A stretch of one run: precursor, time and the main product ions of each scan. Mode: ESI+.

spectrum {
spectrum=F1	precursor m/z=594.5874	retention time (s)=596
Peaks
179.117 7
256.266 9
283.261 18
284.296 8
314.326 7
338.340 56
339.342 14
340.346 7
591.418 8
594.580 100
}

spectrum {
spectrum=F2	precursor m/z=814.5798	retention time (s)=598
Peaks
118.158 43
122.094 41
133.064 46
184.072 86
226.952 60
631.510 46
755.498 100
756.517 42
757.499 94
812.541 53
}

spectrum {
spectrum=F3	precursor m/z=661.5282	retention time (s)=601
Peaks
264.260 59
284.303 33
509.486 34
521.498 32
591.555 46
591.612 34
657.620 39
659.479 100
659.539 39
659.629 41
}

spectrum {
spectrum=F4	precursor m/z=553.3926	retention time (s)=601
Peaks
163.116 31
210.206 30
245.228 37
311.297 100
313.180 65
314.182 44
550.630 45
551.316 34
551.351 47
551.630 44
}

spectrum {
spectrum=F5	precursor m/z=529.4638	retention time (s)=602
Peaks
181.090 16
209.109 13
226.947 13
337.154 12
428.213 14
431.338 15
510.545 13
514.393 13
527.435 23
529.457 100
}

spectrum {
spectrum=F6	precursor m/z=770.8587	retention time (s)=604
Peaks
158.963 24
184.072 27
226.952 100
294.944 29
362.925 87
389.303 23
430.918 58
498.905 32
701.492 20
767.571 21
}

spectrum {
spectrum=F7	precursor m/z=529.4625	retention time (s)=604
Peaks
123.041 15
123.939 17
124.140 18
219.108 16
283.262 21
499.367 15
513.389 17
526.824 16
527.393 19
529.459 100
}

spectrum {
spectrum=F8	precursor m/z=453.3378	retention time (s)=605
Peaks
146.057 11
187.035 100
188.039 13
205.045 17
226.952 11
237.147 10
322.886 11
337.183 12
371.160 11
451.170 10
}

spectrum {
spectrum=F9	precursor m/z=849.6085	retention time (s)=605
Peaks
143.084 44
158.964 77
226.948 94
261.160 45
360.154 43
621.388 69
622.394 50
816.601 54
847.535 53
849.610 100
}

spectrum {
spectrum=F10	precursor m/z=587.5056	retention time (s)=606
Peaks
105.068 46
135.118 35
237.113 36
284.292 100
312.327 39
357.253 38
402.911 35
457.380 35
584.553 46
585.566 48
}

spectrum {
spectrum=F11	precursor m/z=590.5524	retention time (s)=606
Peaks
283.262 81
284.295 43
312.330 34
313.332 15
338.340 100
499.481 26
587.246 13
587.508 13
588.501 16
590.545 48
}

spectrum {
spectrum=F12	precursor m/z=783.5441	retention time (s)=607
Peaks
158.963 69
226.947 53
389.306 63
647.558 100
648.563 55
717.493 50
780.547 45
780.593 51
781.529 59
783.554 45
}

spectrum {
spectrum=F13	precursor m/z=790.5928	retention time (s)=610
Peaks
69.087 17
108.076 13
164.009 23
184.071 100
226.950 14
362.935 17
380.918 13
490.869 15
658.404 34
659.400 34
}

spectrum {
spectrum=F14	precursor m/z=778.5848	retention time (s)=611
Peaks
135.116 62
184.073 81
387.286 69
388.287 100
389.301 54
392.288 44
638.563 46
647.562 67
776.508 54
778.586 79
}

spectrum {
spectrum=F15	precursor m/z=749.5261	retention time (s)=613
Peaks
184.072 100
251.093 41
337.252 43
356.341 41
571.539 42
594.505 50
612.501 74
666.573 45
744.234 42
747.614 43
}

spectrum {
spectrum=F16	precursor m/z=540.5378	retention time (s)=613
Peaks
126.856 16
158.961 16
221.112 16
226.955 36
231.182 17
256.265 28
277.158 18
467.339 22
538.537 23
540.536 100
}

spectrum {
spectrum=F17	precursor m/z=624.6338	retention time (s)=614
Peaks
132.954 27
158.963 26
217.119 31
311.293 58
338.847 28
340.351 28
439.318 29
621.408 60
621.588 28
624.626 100
}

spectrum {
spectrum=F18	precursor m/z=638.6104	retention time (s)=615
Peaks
226.952 61
227.952 24
283.264 71
338.331 34
357.356 23
382.267 25
397.314 25
635.578 65
636.589 43
638.605 100
}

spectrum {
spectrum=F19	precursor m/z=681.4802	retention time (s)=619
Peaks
264.258 49
358.160 57
542.495 100
559.484 51
640.464 78
678.599 52
679.471 71
679.478 47
679.609 58
679.653 50
}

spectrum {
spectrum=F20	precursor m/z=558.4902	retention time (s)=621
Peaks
158.962 37
165.073 37
242.225 44
269.248 40
283.259 49
311.300 63
312.297 38
556.345 45
556.701 37
558.486 100
}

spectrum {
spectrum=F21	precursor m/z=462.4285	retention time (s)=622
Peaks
135.003 33
237.101 41
276.119 33
279.128 37
290.205 36
317.171 33
377.239 32
441.301 33
442.877 36
462.428 100
}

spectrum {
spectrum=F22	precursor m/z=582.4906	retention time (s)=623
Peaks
138.050 5
226.952 6
283.257 6
311.295 11
326.305 5
348.065 5
359.203 4
372.334 4
478.278 5
582.483 100
}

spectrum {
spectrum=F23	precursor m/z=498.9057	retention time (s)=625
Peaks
90.974 16
118.011 9
158.964 100
159.967 8
226.951 35
227.953 12
309.147 10
431.264 9
470.360 9
496.576 12
}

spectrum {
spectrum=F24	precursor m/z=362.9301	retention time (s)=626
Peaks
111.083 24
125.017 24
158.965 100
226.952 72
233.085 30
251.086 22
305.228 24
345.209 31
361.234 35
361.268 51
}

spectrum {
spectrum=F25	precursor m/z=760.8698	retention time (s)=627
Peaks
122.931 21
218.922 20
226.953 46
378.275 24
420.898 21
588.524 25
692.840 20
757.556 27
757.605 20
760.869 100
}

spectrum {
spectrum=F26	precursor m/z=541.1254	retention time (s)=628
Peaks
132.988 29
135.007 25
193.053 25
256.263 46
257.285 27
274.268 24
311.291 35
312.303 24
539.389 26
541.120 100
}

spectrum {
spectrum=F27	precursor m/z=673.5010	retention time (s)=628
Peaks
153.837 55
311.290 54
363.130 58
394.262 60
459.434 53
629.376 58
670.613 71
670.626 53
671.509 92
671.577 100
}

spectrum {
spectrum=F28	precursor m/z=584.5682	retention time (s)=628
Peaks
158.962 22
242.917 25
283.262 27
284.299 18
311.295 100
312.294 41
527.372 39
529.363 19
582.488 48
582.587 26
}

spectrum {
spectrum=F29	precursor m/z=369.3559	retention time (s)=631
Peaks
92.055 25
107.084 59
111.118 32
119.086 37
135.115 27
147.119 36
161.131 100
201.164 25
211.806 26
217.222 26
}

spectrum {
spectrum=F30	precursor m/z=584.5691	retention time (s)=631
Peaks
243.945 17
283.206 16
283.262 47
284.256 18
311.292 100
312.294 48
326.656 16
331.181 21
332.208 18
527.366 27
}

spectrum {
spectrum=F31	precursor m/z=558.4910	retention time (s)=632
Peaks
159.968 7
209.037 7
226.946 10
235.081 7
311.292 13
311.367 6
415.289 7
502.961 7
555.343 11
558.485 100
}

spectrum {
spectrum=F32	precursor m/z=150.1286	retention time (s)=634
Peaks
70.058 33
94.060 12
105.057 26
115.973 32
119.061 31
120.079 30
121.079 30
134.099 44
135.103 100
}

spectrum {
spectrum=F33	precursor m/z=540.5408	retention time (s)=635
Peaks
132.983 46
200.953 58
206.090 43
256.264 71
284.297 46
297.750 41
307.256 41
312.315 47
521.204 42
540.539 100
}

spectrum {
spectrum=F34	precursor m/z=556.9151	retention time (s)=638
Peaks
216.922 64
226.948 89
311.285 58
354.896 44
376.891 37
418.122 38
490.442 43
554.679 37
554.869 100
555.372 49
}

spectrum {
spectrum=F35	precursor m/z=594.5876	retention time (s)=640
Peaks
135.116 21
141.140 19
179.171 18
226.954 25
236.153 20
283.260 50
338.342 49
592.433 24
592.528 32
594.581 100
}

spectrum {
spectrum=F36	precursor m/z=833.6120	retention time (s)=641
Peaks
158.959 26
184.072 40
226.951 57
295.159 20
362.922 24
362.964 23
430.915 100
702.507 23
833.608 41
833.624 37
}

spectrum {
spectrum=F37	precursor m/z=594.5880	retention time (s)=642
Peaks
252.880 27
283.257 77
284.262 57
328.182 28
338.338 43
339.342 30
558.302 32
591.521 32
592.530 64
594.583 100
}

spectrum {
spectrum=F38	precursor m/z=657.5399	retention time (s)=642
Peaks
226.949 69
263.244 50
280.255 53
500.479 66
501.483 62
518.492 59
519.492 72
520.499 99
592.520 100
655.638 52
}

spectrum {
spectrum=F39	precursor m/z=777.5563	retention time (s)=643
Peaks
131.087 20
227.945 20
387.285 57
392.288 60
454.383 20
495.300 20
521.307 23
575.335 30
775.541 27
777.545 100
}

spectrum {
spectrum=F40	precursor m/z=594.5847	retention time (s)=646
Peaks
123.044 26
158.967 22
181.993 23
219.055 27
233.218 19
255.051 19
283.265 42
338.342 47
558.321 26
594.579 100
}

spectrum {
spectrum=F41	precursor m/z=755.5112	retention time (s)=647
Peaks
108.078 12
123.041 12
158.962 24
226.948 21
347.219 13
365.305 12
442.366 12
619.531 100
620.531 64
752.651 13
}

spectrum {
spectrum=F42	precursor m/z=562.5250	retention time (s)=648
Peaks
106.076 20
143.100 18
158.965 61
159.129 18
226.950 100
260.235 40
275.184 17
284.288 20
434.698 17
560.493 17
}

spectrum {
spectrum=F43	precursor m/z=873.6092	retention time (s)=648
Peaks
219.131 55
226.952 100
239.133 49
605.532 56
619.570 54
621.382 56
869.823 59
871.607 58
871.693 70
873.615 66
}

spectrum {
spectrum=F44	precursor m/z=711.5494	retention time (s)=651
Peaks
113.132 69
344.147 61
356.153 83
375.334 61
400.181 61
538.497 74
556.504 93
572.571 75
607.400 100
709.655 65
}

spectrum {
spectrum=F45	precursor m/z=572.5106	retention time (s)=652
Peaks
284.307 61
285.316 61
295.111 65
312.322 100
319.325 74
525.329 84
569.363 73
569.475 84
569.568 98
570.650 61
}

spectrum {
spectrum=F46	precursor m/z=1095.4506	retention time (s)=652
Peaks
226.039 22
226.950 94
325.217 21
362.924 100
362.966 23
417.132 17
430.911 37
498.903 54
619.528 17
635.872 18
}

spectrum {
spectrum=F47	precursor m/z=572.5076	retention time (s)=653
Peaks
219.096 36
259.284 36
285.297 43
293.133 32
312.295 100
385.169 53
409.256 40
569.372 42
569.570 79
570.573 54
}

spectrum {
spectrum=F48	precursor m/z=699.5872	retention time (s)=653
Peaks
163.144 11
226.951 100
362.932 26
548.542 11
560.505 14
561.504 12
697.464 11
697.565 13
697.578 12
697.603 12
}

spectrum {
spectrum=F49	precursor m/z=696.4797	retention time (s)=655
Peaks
132.984 20
174.130 23
221.055 23
226.954 26
270.990 20
560.503 100
561.504 44
680.530 20
693.433 25
693.527 30
}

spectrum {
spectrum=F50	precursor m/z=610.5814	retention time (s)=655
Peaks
123.044 25
226.949 36
283.260 100
284.264 59
341.310 27
344.911 24
365.397 25
379.193 25
498.296 28
608.606 32
}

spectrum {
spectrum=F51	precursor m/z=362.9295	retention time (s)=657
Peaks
61.016 38
90.975 37
158.963 100
226.954 59
249.141 31
305.144 32
319.196 32
359.662 41
361.180 31
361.231 62
}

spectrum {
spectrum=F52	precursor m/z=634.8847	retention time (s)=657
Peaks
135.044 8
158.964 19
159.973 9
226.950 100
227.951 10
255.152 8
311.300 8
319.114 10
362.923 11
430.909 9
}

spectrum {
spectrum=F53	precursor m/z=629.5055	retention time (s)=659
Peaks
226.950 33
303.209 27
370.363 28
447.278 31
560.500 100
561.501 64
598.388 31
626.359 27
627.438 28
627.602 37
}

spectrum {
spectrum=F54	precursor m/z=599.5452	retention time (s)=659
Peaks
182.060 53
226.955 100
284.265 42
284.339 51
313.325 48
465.358 75
596.586 79
597.342 45
597.444 45
597.522 47
}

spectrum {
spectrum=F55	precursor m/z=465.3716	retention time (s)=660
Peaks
123.055 18
158.963 21
181.079 21
226.959 19
251.232 18
285.185 20
298.930 18
345.203 18
463.280 39
465.366 100
}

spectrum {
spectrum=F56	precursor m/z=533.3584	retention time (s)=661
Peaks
192.109 17
226.949 38
262.258 17
264.123 20
403.207 18
465.366 100
466.370 39
466.401 24
531.364 29
531.475 25
}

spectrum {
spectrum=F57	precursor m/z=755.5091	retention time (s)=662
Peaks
193.086 20
226.950 18
362.931 15
465.370 21
601.338 19
619.530 100
620.528 30
753.589 15
753.657 16
753.736 14
}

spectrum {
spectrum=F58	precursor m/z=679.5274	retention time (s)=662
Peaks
162.027 100
226.953 66
271.246 87
379.336 59
408.182 64
409.195 64
522.510 56
649.430 69
677.358 61
677.718 59
}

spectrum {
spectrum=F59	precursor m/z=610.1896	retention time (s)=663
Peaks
149.043 24
221.083 26
267.000 23
283.264 100
284.267 24
342.219 20
355.070 74
356.072 38
357.069 26
416.043 24
}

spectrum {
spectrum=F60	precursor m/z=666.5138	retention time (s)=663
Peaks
226.947 55
259.924 19
362.924 17
413.204 14
414.386 14
430.916 18
533.382 14
598.518 100
599.515 49
663.449 15
}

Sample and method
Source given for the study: Bryozoan and Tunicates
Acquired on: maXis
Preparation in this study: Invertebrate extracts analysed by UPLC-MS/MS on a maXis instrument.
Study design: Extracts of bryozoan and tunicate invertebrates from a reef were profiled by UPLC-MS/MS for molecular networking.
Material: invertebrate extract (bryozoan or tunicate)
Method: UPLC-MS/MS, maXis
Data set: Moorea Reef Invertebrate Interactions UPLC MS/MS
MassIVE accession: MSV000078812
